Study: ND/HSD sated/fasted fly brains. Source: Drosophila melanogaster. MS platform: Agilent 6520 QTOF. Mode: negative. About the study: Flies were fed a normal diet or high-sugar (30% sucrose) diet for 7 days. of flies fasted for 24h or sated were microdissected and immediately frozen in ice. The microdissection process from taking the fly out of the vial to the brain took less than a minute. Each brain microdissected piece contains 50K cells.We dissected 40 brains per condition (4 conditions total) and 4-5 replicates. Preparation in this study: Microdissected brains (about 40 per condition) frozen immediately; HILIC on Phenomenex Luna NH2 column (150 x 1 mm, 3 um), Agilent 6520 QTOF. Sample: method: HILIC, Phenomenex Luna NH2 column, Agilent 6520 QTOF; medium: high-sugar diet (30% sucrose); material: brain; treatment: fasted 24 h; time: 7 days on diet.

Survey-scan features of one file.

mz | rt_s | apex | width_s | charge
337.205 | 238 | 4.7e3 | 15 | 1
773.532 | 239 | 1.6e4 | 21 | 1
771.517 | 241 | 3.5e4 | 19 | 1
423.419 | 241 | 4.4e3 | 19 | 1
769.501 | 243 | 2.0e4 | 18 | 1
747.515 | 243 | 1.3e4 | 18 | 1
250.144 | 243 | 1.1e4 | 14 | 1
745.503 | 244 | 3.1e4 | 18 | 1
293.179 | 244 | 3.0e4 | 14 | 1
767.486 | 244 | 4.3e3 | 17 | 1
323.190 | 244 | 2.3e3 | 14 | 1
743.499 | 246 | 1.2e4 | 15 | 1
717.525 | 246 | 2.9e3 | 53 | -
397.226 | 246 | 2.6e3 | 14 | 1
395.389 | 248 | 9.5e3 | 25 | 1
719.487 | 248 | 6.1e3 | 20 | 1
309.174 | 248 | 5.3e3 | 14 | 1
353.201 | 249 | 3.8e3 | 16 | 1
279.163 | 251 | 4.4e3 | 16 | 1
717.500 | 251 | 2.7e3 | 9 | -
339.199 | 253 | 9.2e3 | 17 | -
381.373 | 256 | 2.8e3 | 15 | -
393.373 | 257 | 7.3e3 | 20 | 1
340.202 | 257 | 2.1e3 | 17 | -
265.147 | 258 | 4.3e4 | 17 | 1
717.521 | 258 | 2.0e3 | 37 | -
367.358 | 259 | 4.6e4 | 18 | 1
439.112 | 259 | 2.9e3 | 17 | -
157.123 | 259 | 2.3e3 | 70 | -
744.547 | 260 | 3.1e3 | 41 | -
327.183 | 260 | 2.2e3 | 20 | -
353.342 | 261 | 3.0e3 | 21 | -
325.184 | 263 | 2.9e4 | 19 | 1
499.148 | 265 | 3.8e3 | 19 | 1
303.199 | 267 | 5.3e3 | 19 | 1
248.972 | 267 | 3.7e3 | 39 | -
311.168 | 270 | 2.6e4 | 18 | 1
339.326 | 271 | 4.1e4 | 19 | 1
485.133 | 271 | 3.7e3 | 20 | 1
130.087 | 281 | 4.5e3 | 38 | -
336.897 | 281 | 2.1e3 | 66 | -
297.153 | 283 | 9.2e3 | 22 | 1
275.168 | 284 | 9.4e3 | 25 | 1
311.295 | 286 | 2.2e4 | 20 | 1
449.133 | 286 | 2.9e3 | 23 | 1
309.279 | 293 | 2.7e3 | 23 | 1
208.934 | 293 | 2.2e3 | 59 | -
285.099 | 293 | 2.0e3 | 66 | -
297.278 | 295 | 3.3e3 | 21 | 1
232.924 | 298 | 2.9e3 | 81 | -
283.264 | 301 | 1.2e6 | 25 | 1
379.251 | 301 | 3.1e4 | 26 | 1
457.229 | 301 | 2.2e3 | 23 | 1
365.265 | 302 | 3.4e3 | 26 | -
321.212 | 315 | 2.2e3 | 19 | 1
281.248 | 316 | 2.1e5 | 21 | 1
269.248 | 316 | 2.2e4 | 22 | 1
377.235 | 316 | 5.0e3 | 24 | 1
285.098 | 316 | 2.2e3 | 40 | -
864.563 | 320 | 3.4e3 | 30 | -
861.546 | 321 | 6.4e4 | 36 | 1
1040.039 | 324 | 4.0e4 | 4 | 1
966.000 | 324 | 3.7e4 | 4 | -
982.992 | 324 | 1.9e4 | 4 | 1
806.987 | 324 | 9.0e3 | 4 | 1
956.974 | 324 | 5.6e3 | 7 | -
1015.985 | 324 | 4.0e3 | 4 | 1
1176.237 | 324 | 2.9e3 | 4 | 1
1030.012 | 324 | 2.2e3 | 8 | -
279.233 | 325 | 1.6e5 | 27 | 1
375.220 | 325 | 3.0e3 | 29 | -
859.533 | 326 | 1.7e5 | 38 | 1
881.515 | 326 | 2.7e3 | 43 | -
337.235 | 327 | 2.6e3 | 33 | -
255.233 | 328 | 7.9e5 | 27 | 1
351.220 | 328 | 2.1e4 | 28 | 1
277.217 | 329 | 3.6e4 | 31 | 1
267.233 | 333 | 2.6e3 | 27 | -
857.518 | 335 | 1.4e5 | 38 | 1
879.499 | 335 | 2.3e3 | 40 | -
835.531 | 336 | 1.9e4 | 42 | -
855.503 | 337 | 4.2e4 | 38 | -
836.536 | 340 | 8.1e3 | 41 | 1
254.221 | 341 | 1.3e4 | 30 | -
856.506 | 342 | 2.1e4 | 38 | -
833.518 | 343 | 4.3e4 | 37 | 1
253.217 | 344 | 7.1e4 | 31 | -
853.487 | 344 | 7.0e3 | 35 | 1
241.217 | 345 | 1.0e4 | 31 | 1
293.179 | 345 | 3.1e3 | 32 | -
349.205 | 345 | 2.1e3 | 31 | 1
831.502 | 346 | 2.3e4 | 38 | 1
807.501 | 346 | 1.2e4 | 38 | 1
248.972 | 346 | 4.5e3 | 168 | -
341.108 | 347 | 2.4e3 | 102 | -
829.487 | 350 | 5.5e3 | 37 | -
830.490 | 356 | 2.7e3 | 35 | -
805.487 | 359 | 6.3e3 | 40 | -
309.204 | 360 | 2.7e3 | 37 | 1
227.202 | 362 | 6.6e5 | 37 | 1
